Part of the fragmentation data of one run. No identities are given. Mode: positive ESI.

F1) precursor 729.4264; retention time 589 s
'365.2104': 100
'693.4509': 43
'409.4159': 33
'694.4537': 25
'392.3890': 24
'729.4217': 23
'366.2095': 23
'401.1857': 16
'123.0425': 11
'410.4187': 10
'351.2307': 10
'403.1863': 8
'695.4565': 8
'726.4922': 8
'727.4730': 7
'147.1182': 6
'195.0987': 6
'398.2392': 6
'383.2158': 6
'393.3934': 5
'121.0668': 5
'197.0767': 5
'311.1497': 5
'397.2332': 5
'181.0839': 4
'727.5388': 4
'369.1887': 4
'137.0560': 4
'237.1111': 4
'726.6831': 4
'367.2143': 4
'692.4336': 4
'179.0681': 3
'225.0728': 3
'251.0947': 3
'727.3841': 3

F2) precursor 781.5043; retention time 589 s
'745.5284': 100
'746.5328': 53
'781.5045': 47
'747.5327': 14
'595.4260': 6
'452.3131': 4
'748.5485': 3
'197.0793': 3
'778.5462': 3
'251.1273': 3
'555.3901': 2
'779.5326': 2
'596.4252': 2
'181.0845': 2

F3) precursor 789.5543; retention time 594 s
'789.5541': 100
'433.3193': 12
'434.3176': 5
'479.3245': 3
'435.3112': 1
'480.3289': 1
'462.2638': 1

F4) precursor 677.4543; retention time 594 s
'677.4566': 100
'675.4940': 5
'137.0581': 5
'123.0421': 4
'197.0795': 4
'181.0838': 4
'237.1068': 3
'209.0786': 3
'195.0984': 3
'675.3355': 3
'295.1537': 2
'675.3859': 2
'365.1928': 2
'369.3090': 2
'674.5373': 2
'165.0502': 2
'351.1795': 2
'259.1350': 2
'253.1022': 2
'446.3693': 2
'167.0755': 2
'239.1229': 1
'255.1241': 1
'395.2125': 1
'619.4796': 1
'329.1602': 1
'345.1488': 1

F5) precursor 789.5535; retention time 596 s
'789.5540': 100
'433.3181': 16
'434.3077': 4
'479.3234': 4
'435.3087': 3
'480.3249': 2
'462.2681': 2
'373.2123': 2
'195.1026': 1
'237.1124': 1
'169.1022': 1
'197.0800': 1
'329.1577': 1
'123.0410': 1
'251.1235': 1
'193.0799': 1
'311.1463': 1
'121.0649': 1
'133.1026': 1
'144.0809': 1
'464.2770': 1
'137.0576': 1
'387.1943': 1
'441.2122': 1
'463.2687': 1
'727.5602': 1
'209.0800': 1
'463.2993': 1
'772.5490': 1
'365.2069': 1
'419.3155': 1
'181.0801': 1
'211.0961': 1
'249.1133': 1
'199.1466': 1
'165.0896': 1

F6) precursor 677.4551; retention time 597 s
'677.4548': 100
'193.0825': 3
'137.0572': 3
'123.0407': 2
'274.2192': 2
'675.5087': 2
'237.1122': 2
'181.0828': 2
'255.1219': 2
'545.4531': 2
'197.0810': 2
'675.3262': 2
'365.2018': 2
'297.1322': 2
'674.5528': 2
'295.1524': 1
'293.1378': 1
'675.4194': 1
'359.1716': 1
'267.1171': 1
'191.0733': 1
'195.1053': 1
'109.1001': 1
'291.1200': 1
'198.0808': 1
'135.1171': 1
'674.4863': 1
'269.0959': 1
'369.1861': 1
'331.1145': 1
'335.2247': 1
'619.4402': 1
'381.1888': 1
'233.1566': 1
'265.1445': 1
'573.4246': 1

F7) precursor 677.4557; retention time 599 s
'677.4557': 100
'123.0429': 2
'675.5272': 2
'181.0848': 2
'255.1210': 1
'197.0777': 1
'193.0841': 1
'237.1100': 1
'675.4370': 1
'209.0797': 1
'137.0570': 1
'417.3729': 1
'674.4877': 1
'329.1425': 1
'263.1294': 1
'387.1947': 1
'161.1332': 1
'379.1783': 1
'247.1796': 1
'251.0895': 1
'675.3202': 1
'195.1029': 1
'297.0984': 1
'335.1880': 1
'385.1786': 1
'321.1336': 1
'619.4329': 1
'392.2497': 1
'279.1577': 1
'319.1852': 1
'237.1521': 1
'187.1140': 1
'166.0876': 1
'279.1175': 1
'295.1184': 1
'397.1607': 1

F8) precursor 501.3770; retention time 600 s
'501.3780': 100
'123.0439': 8
'181.0832': 7
'197.0797': 6
'235.1314': 5
'499.3549': 5
'237.1077': 4
'499.2513': 4
'255.1196': 4
'137.0572': 3
'183.0649': 3
'193.0872': 3
'179.1068': 3
'295.1553': 3
'369.1917': 3
'195.1015': 2
'445.3690': 2
'251.1257': 2
'326.1731': 2
'221.1167': 2
'138.0647': 2
'253.1420': 2
'223.0920': 2
'121.0639': 2
'283.1147': 2
'139.0743': 2
'311.1504': 2
'251.0859': 2
'271.1168': 2
'122.0994': 2
'239.0909': 2

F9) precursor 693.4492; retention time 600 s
'693.4516': 100
'365.2087': 63
'366.2128': 19
'351.2264': 8
'691.4466': 5
'195.0988': 4
'347.2005': 4
'691.5448': 3
'295.1500': 3
'209.0772': 3
'123.0416': 3
'367.2168': 3
'235.1310': 3
'91.0533': 2
'137.0588': 2
'351.1780': 2
'391.1977': 2
'197.0746': 2
'215.1813': 2
'385.1853': 2
'311.2393': 2
'121.0651': 2
'325.2158': 2
'277.1451': 2
'119.0854': 2
'167.0687': 2
'181.0810': 2
'477.3584': 2
'447.2376': 2
'311.1409': 2
'352.2372': 2
'691.3514': 2
'201.1611': 2
'323.1454': 2
'349.2010': 2
'363.1981': 1

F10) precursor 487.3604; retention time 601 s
'487.3604': 100
'123.0414': 4
'223.0942': 3
'137.0596': 2
'181.0836': 2
'485.3967': 2
'179.0691': 2
'209.0788': 2
'195.0997': 1
'144.0828': 1
'197.0804': 1
'205.1207': 1
'235.1265': 1
'323.1475': 1
'237.1064': 1
'425.2297': 1

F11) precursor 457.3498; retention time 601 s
'457.3512': 100
'123.0410': 6
'209.0785': 6
'137.0576': 4
'455.3328': 4
'197.0776': 4
'121.0631': 3
'181.0833': 3
'123.0794': 3
'325.1586': 3
'455.2666': 3
'271.1192': 2
'95.0471': 2
'123.1168': 2
'269.1329': 2
'198.0862': 2
'251.0921': 2
'207.0984': 2
'255.1188': 2
'124.0448': 2
'267.1201': 2
'329.1544': 2
'455.2249': 2
'179.0679': 2
'324.1523': 2
'223.0936': 2
'237.1166': 2

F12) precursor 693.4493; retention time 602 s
'693.4509': 100
'365.2097': 59
'366.2138': 23
'123.0417': 12
'351.2327': 9
'691.4583': 6
'237.1099': 5
'181.0827': 5
'293.1376': 4
'207.1008': 4
'367.2116': 3
'175.1502': 3
'205.0852': 3
'343.1752': 3
'311.1479': 3
'251.1239': 3
'285.1473': 3
'323.1502': 3
'209.0767': 3
'347.2064': 3
'163.0734': 2
'193.0869': 2
'143.0891': 2
'223.0975': 2
'349.1930': 2
'335.1421': 2
'691.3391': 2
'381.1896': 2
'165.0914': 2
'295.1533': 2
'231.1330': 2
'247.1324': 2
'415.1577': 2
'363.1979': 2
'635.4171': 2
'407.1675': 2

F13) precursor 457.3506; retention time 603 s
'457.3484': 100
'123.0426': 7
'237.1098': 6
'455.3258': 5
'209.0779': 4
'267.1149': 3
'181.0853': 3
'195.0976': 3
'455.2652': 3
'295.1176': 3
'253.1038': 3
'177.0938': 3
'137.0569': 2
'329.1606': 2
'197.0781': 2
'165.0551': 2
'121.0670': 2
'179.0638': 2
'124.0455': 2
'179.1067': 2
'251.1230': 2
'295.1558': 2
'183.0643': 2
'293.1373': 2
'313.1766': 2
'347.1788': 2

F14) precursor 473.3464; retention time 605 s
'473.3448': 100
'144.0822': 11
'123.0418': 8
'197.0785': 5
'471.3285': 4
'181.0865': 3
'223.0946': 3
'163.0769': 3
'209.0822': 2
'165.0568': 2
'255.1221': 2
'179.0718': 2
'137.0569': 2
'341.1623': 2

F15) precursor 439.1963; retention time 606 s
'123.0419': 100
'193.0852': 80
'209.0777': 63
'251.1258': 62
'267.1201': 62
'437.2119': 58
'235.1334': 47
'253.1042': 46
'121.0636': 40
'237.1100': 37
'437.1656': 33
'181.0845': 32
'165.0504': 29
'291.1629': 28
'137.0580': 28
'221.1157': 28
'163.0772': 25
'311.1508': 25
'109.0995': 24
'195.1001': 24
'269.1393': 24
'293.1255': 22
'197.0782': 21
'255.1208': 21
'323.1134': 21
'309.1692': 20
'349.1591': 20
'149.0593': 19
'221.0782': 19
'138.0306': 19
'138.0661': 19
'295.1518': 18
'381.1411': 18

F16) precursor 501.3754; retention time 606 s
'501.3757': 100
'123.0422': 7
'181.0816': 4
'209.0804': 3
'193.0850': 3
'499.2794': 3
'255.1213': 3
'499.3610': 3
'195.1023': 3
'309.1730': 3
'121.0661': 2
'137.0571': 2
'197.0800': 2
'237.1113': 2
'445.3698': 2
'313.1661': 2
'253.1049': 2
'369.1824': 2
'445.3153': 2
'139.0760': 2
'235.1284': 2
'207.1017': 2
'498.2847': 2
'251.1552': 2
'165.0848': 2
'166.0586': 2
'221.1187': 2
'295.1463': 2
'223.0952': 1
'239.0922': 1

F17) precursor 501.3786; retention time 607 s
'501.3774': 100
'123.0425': 5
'211.0941': 4
'137.0565': 4
'195.1008': 3
'177.0922': 3
'237.1099': 3
'181.0827': 3
'499.3449': 3
'209.0811': 3
'295.1508': 3
'499.2510': 3
'193.0909': 2
'197.0770': 2
'369.1956': 2
'183.0617': 2
'255.1132': 2
'223.0955': 2
'179.0677': 2
'309.1640': 2
'251.1255': 2
'145.0997': 2
'293.1393': 2
'139.0735': 2
'253.1343': 2
'313.1586': 2
'291.1564': 2
'165.0890': 1
'325.1244': 1

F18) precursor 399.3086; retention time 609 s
'399.3088': 100
'123.0412': 12
'209.0796': 10
'207.1027': 5
'131.0837': 4
'137.0579': 4
'197.0778': 3
'121.0637': 3
'195.1000': 3
'181.0855': 3
'211.0905': 3
'397.2640': 3
'179.1052': 2
'397.2234': 2
'397.1840': 2
'283.1062': 2
'255.1262': 2
'397.2971': 2
'95.0849': 2
'205.0822': 2
'285.1382': 2
'125.0616': 2
'171.1155': 2
'164.0818': 2
'341.1573': 2

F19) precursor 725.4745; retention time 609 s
'725.4745': 100
'409.4167': 18
'397.2351': 14
'392.3855': 13
'722.5176': 12
'723.4606': 8
'686.4422': 7
'253.1024': 7
'195.0983': 7
'237.1075': 7
'351.2264': 7
'365.2058': 6
'137.0596': 6
'693.4407': 6
'295.1553': 6
'123.0389': 6
'723.3914': 6
'685.4393': 6
'723.5101': 6
'381.1925': 5
'267.1183': 5
'221.1163': 5
'251.1329': 5
'395.2051': 5
'209.0753': 5
'153.0544': 4
'385.1891': 4
'309.1675': 4
'329.1601': 4
'363.1788': 4
'121.1018': 4
'426.2136': 4
'283.1213': 4
'421.2126': 4
'349.1672': 4
'722.4070': 3

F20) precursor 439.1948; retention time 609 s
'123.0409': 100
'237.1136': 90
'437.2237': 61
'193.0813': 59
'209.0789': 57
'251.1260': 52
'197.0783': 50
'121.0622': 40
'181.0832': 35
'183.0612': 34
'235.1297': 34
'179.0655': 34
'195.0999': 34
'187.1785': 33
'223.0976': 33
'137.0568': 27
'267.1171': 26
'253.1006': 25
'253.1442': 24
'163.0748': 23
'295.1616': 23
'235.0940': 23
'436.2791': 23
'169.1737': 22
'177.0922': 22
'165.0528': 22
'293.1385': 22
'379.2049': 21
'179.1037': 20
'307.1539': 20
'281.1004': 19
'236.1410': 18
'367.1668': 18

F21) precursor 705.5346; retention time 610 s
'705.5323': 100
'703.5497': 8
'123.0422': 6
'255.1232': 6
'181.0842': 5
'209.0761': 5
'379.1729': 4
'197.0791': 4
'267.1167': 4
'137.0565': 4
'703.3718': 4
'329.1584': 4
'349.1646': 4
'385.1822': 3
'177.0896': 3
'195.0975': 3
'341.1551': 3
'702.5641': 3
'702.4213': 3
'239.1168': 3
'279.1553': 3
'382.3225': 3
'703.4456': 3
'193.0829': 2
'431.2036': 2
'387.2056': 2
'293.1405': 2
'191.1068': 2
'281.0959': 2
'321.1715': 2
'107.0857': 2
'271.1144': 2
'357.1517': 2
'399.1939': 2
'219.1015': 2
'151.1064': 2

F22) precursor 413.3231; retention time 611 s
'413.3241': 100
'123.0400': 8
'209.0786': 6
'267.1171': 4
'223.0943': 4
'210.0796': 4
'137.0580': 4
'411.1972': 4
'224.0980': 3
'97.0658': 3
'255.1213': 3
'265.1017': 3
'163.0704': 3

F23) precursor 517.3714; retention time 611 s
'517.3708': 100
'515.4406': 13
'123.0416': 5
'209.0802': 5
'515.3703': 5
'181.0831': 3
'221.1156': 3
'237.1082': 3
'223.0933': 2
'179.0664': 2
'193.0838': 2
'239.1259': 2
'253.1377': 2
'275.1202': 1
'137.0546': 1
'121.0609': 1
'195.0979': 1
'459.3397': 1
'255.1189': 1
'295.1525': 1
'311.1404': 1
'514.2560': 1

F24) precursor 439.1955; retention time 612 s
'237.1121': 100
'209.0772': 89
'193.0842': 86
'123.0423': 81
'437.2289': 76
'181.0839': 75
'197.0786': 53
'121.0646': 51
'251.1298': 49
'223.0956': 47
'179.0682': 47
'235.1307': 42
'177.0931': 38
'267.1240': 35
'295.1505': 35
'221.1157': 35
'195.0948': 32
'311.1448': 32
'97.0645': 32
'381.1537': 32
'165.0522': 30
'191.1056': 30
'311.1914': 29
'207.0997': 28
'239.0923': 27
'163.0695': 27
'179.1058': 26
'137.0560': 25
'237.1451': 24
'283.1150': 24
'136.0488': 23
'101.0585': 22
'379.1387': 22

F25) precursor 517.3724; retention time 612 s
'517.3707': 100
'515.4448': 20
'123.0418': 6
'515.3659': 6
'179.0697': 4
'137.0619': 3
'197.0771': 3
'181.0841': 3
'209.0803': 3
'251.1256': 2
'311.1495': 2
'237.1067': 2
'514.3979': 2
'121.0617': 2
'197.1163': 2
'211.0982': 2
'239.0887': 2
'373.2050': 2
'136.0502': 2
'255.1197': 2
'515.2755': 2
'179.1078': 2
'113.0612': 1
'151.0739': 1
'461.3608': 1
'347.1863': 1

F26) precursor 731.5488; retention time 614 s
'731.5482': 100
'729.5342': 2
'409.4154': 2
'392.3878': 1
'729.7218': 1
'410.4188': 1
'181.0845': 1
'123.0433': 1
'237.1129': 1
'283.1144': 1
'197.0765': 1

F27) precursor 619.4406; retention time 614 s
'619.4380': 100
'540.0065': 11
'617.5104': 6
'617.4673': 5
'477.9897': 4
'393.9698': 4
'123.0434': 3
'181.0808': 3
'617.3803': 3
'616.4991': 3
'144.0842': 3
'475.9946': 3
'313.1605': 2
'209.0836': 2
'558.0175': 2
'137.0540': 2
'455.9939': 2
'298.2756': 2
'307.1545': 2
'235.1275': 2
'329.1569': 2
'376.2531': 1
'237.1067': 1
'255.1214': 1
'269.9396': 1
'413.9759': 1
'219.0964': 1
'203.1084': 1
'559.4868': 1
'293.1394': 1
'293.1748': 1
'179.0695': 1
'239.0865': 1
'373.9639': 1

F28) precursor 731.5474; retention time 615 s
'731.5475': 100

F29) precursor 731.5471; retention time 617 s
'731.5468': 100

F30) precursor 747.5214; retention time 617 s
'747.5221': 100
'399.3350': 21
'382.3103': 13
'745.5422': 8
'400.3414': 5
'709.5748': 3
'347.2094': 3
'255.1225': 3
'383.3124': 3
'141.0686': 2
'369.1885': 2
'710.5558': 2
'145.1031': 2
'311.2369': 2
'401.3482': 2
'365.2042': 2
'161.1340': 2
'129.0681': 2
'745.4213': 2
'435.3121': 2
'185.1293': 2
'711.4046': 2
'237.1131': 2
'311.1435': 2

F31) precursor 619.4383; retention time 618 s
'619.4366': 100
'540.0044': 6
'393.9674': 3
'477.9882': 3
'617.4327': 3
'558.0170': 3
'617.5438': 3
'617.3274': 2
'209.0777': 2
'144.0836': 2
'455.9845': 2
'616.5035': 2
'616.4481': 2
'558.4880': 1
'329.9597': 1
'373.9498': 1
'475.9968': 1
'121.0995': 1
'249.1146': 1
'559.4638': 1
'237.1126': 1
'352.9474': 1
'262.1899': 1

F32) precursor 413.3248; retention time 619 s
'413.3247': 100
'123.0433': 8
'209.0790': 5
'181.0830': 5
'179.0674': 4
'411.2202': 3
'165.0898': 3
'251.0895': 3
'237.1109': 3
'323.1446': 3
'323.1831': 3
'183.0631': 3
'149.0619': 3
'197.0761': 3
'223.0916': 2

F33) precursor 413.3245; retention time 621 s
'413.3239': 100
'123.0416': 7
'197.0812': 6
'209.0824': 5
'411.2282': 4
'253.1384': 4
'183.0626': 4
'295.1530': 4
'255.1190': 4
'221.1181': 3
'137.1003': 3
'95.0866': 3
'177.0855': 3
'195.1082': 3
'121.0653': 2
'193.1179': 2

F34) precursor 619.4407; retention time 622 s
'619.4396': 100
'540.0066': 4
'617.4995': 3
'123.0420': 3
'179.0685': 3
'477.9889': 3
'265.1028': 3
'193.0869': 3
'558.0094': 3
'617.3285': 2
'617.4263': 2
'109.0994': 2
'209.0820': 2
'137.0575': 2
'321.1288': 2
'293.1384': 2
'617.3657': 2
'335.1857': 2
'391.2044': 2
'255.1230': 2
'237.1119': 2
'163.0734': 2
'289.9383': 2
'475.9902': 1
'616.4521': 1
'221.1142': 1
'405.2434': 1
'557.4879': 1
'197.0804': 1
'181.0872': 1
'179.1030': 1
'351.1782': 1
'277.1892': 1
'294.1761': 1
'617.2640': 1
'267.1242': 1

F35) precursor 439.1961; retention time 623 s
'437.2186': 100
'123.0417': 97
'195.0995': 76
'179.0680': 58
'267.1209': 52
'177.0881': 52
'251.1256': 47
'209.0769': 41
'235.1274': 39
'191.0653': 35
'237.1114': 32
'295.1512': 32
'265.1429': 32
'253.1051': 31
'137.0563': 31
'223.0957': 31
'307.1532': 29
'197.0748': 29
'439.2011': 29
'121.0612': 29
'365.1549': 28
'179.1057': 27
'309.1324': 27
'163.0744': 25
'249.1133': 24
'437.1728': 24
'279.1181': 24
'181.0848': 24
'193.0856': 22
'207.0976': 22
'321.1361': 22
'194.0801': 20
'220.1090': 20
'203.1042': 20
'379.2157': 20
'221.1121': 18

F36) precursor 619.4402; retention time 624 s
'619.4397': 100
'540.0106': 7
'617.4272': 6
'617.5173': 5
'123.0396': 4
'221.1168': 3
'617.3557': 2
'329.1585': 2
'617.4789': 2
'491.2639': 2
'291.1900': 2
'181.0844': 2
'558.0158': 2
'237.1147': 2
'475.9905': 2
'293.1786': 1
'255.1187': 1
'295.1460': 1
'616.4590': 1
'311.1439': 1
'558.4257': 1
'165.0523': 1
'124.0497': 1
'367.1756': 1
'305.1402': 1
'477.9706': 1
'616.5269': 1
'345.1613': 1
'179.0988': 1
'335.1891': 1
'313.1671': 1
'517.3455': 1
'329.1305': 1
'415.9723': 1
'557.3840': 1
'455.9867': 1

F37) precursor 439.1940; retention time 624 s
'437.2349': 100
'209.0771': 96
'123.0422': 91
'237.1107': 87
'181.0845': 56
'253.1063': 55
'197.0775': 48
'307.1518': 48
'195.0974': 46
'225.0775': 46
'267.1180': 42
'235.1310': 41
'163.0723': 36
'233.1172': 36
'325.1572': 36
'311.1435': 34
'121.0589': 31
'251.0902': 29
'279.1246': 29
'211.0981': 28
'295.1547': 28
'179.0691': 27
'193.0893': 27
'179.1001': 26
'439.1946': 25
'255.1169': 24
'275.1636': 23
'123.0826': 23
'309.1700': 22
'225.1098': 21
'321.1597': 21
'164.0805': 19
'182.0868': 19
'352.1879': 19

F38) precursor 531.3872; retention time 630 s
'531.3867': 100
'529.4583': 34
'123.0416': 3
'267.1234': 2
'197.0760': 2
'237.1101': 1
'137.0566': 1
'255.1207': 1
'529.2679': 1
'181.0839': 1
'253.1100': 1
'235.1300': 1
'138.0665': 1
'191.0683': 1
'251.1250': 1
'529.3096': 1
'139.0702': 1
'349.1786': 1
'528.4434': 1
'193.0798': 1
'281.1333': 1

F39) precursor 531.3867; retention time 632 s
'531.3867': 100
'529.4595': 19
'529.3721': 3
'123.0427': 3
'181.0861': 2
'209.0780': 2
'137.0592': 1
'197.0798': 1
'529.2676': 1
'528.4471': 1
'179.0666': 1
'341.1598': 1
'307.1519': 1
'309.1655': 1
'267.1235': 1
'485.3419': 1
'223.0952': 1
'237.1093': 1
'268.1290': 1
'361.1626': 1
'247.0990': 1
'289.1823': 1
'211.0965': 1
'121.0642': 1
'528.2484': 1
'460.3561': 1
'473.3463': 1
'283.1165': 1

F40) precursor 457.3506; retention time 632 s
'457.3499': 100
'123.0425': 9
'197.0829': 5
'269.1377': 5
'137.0549': 4
'193.0821': 4
'267.1216': 4
'237.1116': 3
'209.0791': 3
'235.1282': 2
'261.1318': 2
'455.3332': 2
'177.0909': 2
'181.0841': 2
'325.1613': 2
'455.2356': 2
'255.1179': 2
'253.1430': 2
'179.0665': 2
'277.1407': 2
'210.0784': 2
'195.1026': 2
'163.1103': 1
'221.1161': 1
'253.1098': 1

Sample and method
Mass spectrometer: maXis
Method: LC-MS/MS positive mode, maXis Q-ToF
Material: synthetic N-acyl amide mixture from C22:6 fatty acid
Run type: standard
Title: Synthetic mixtures of acyl amides
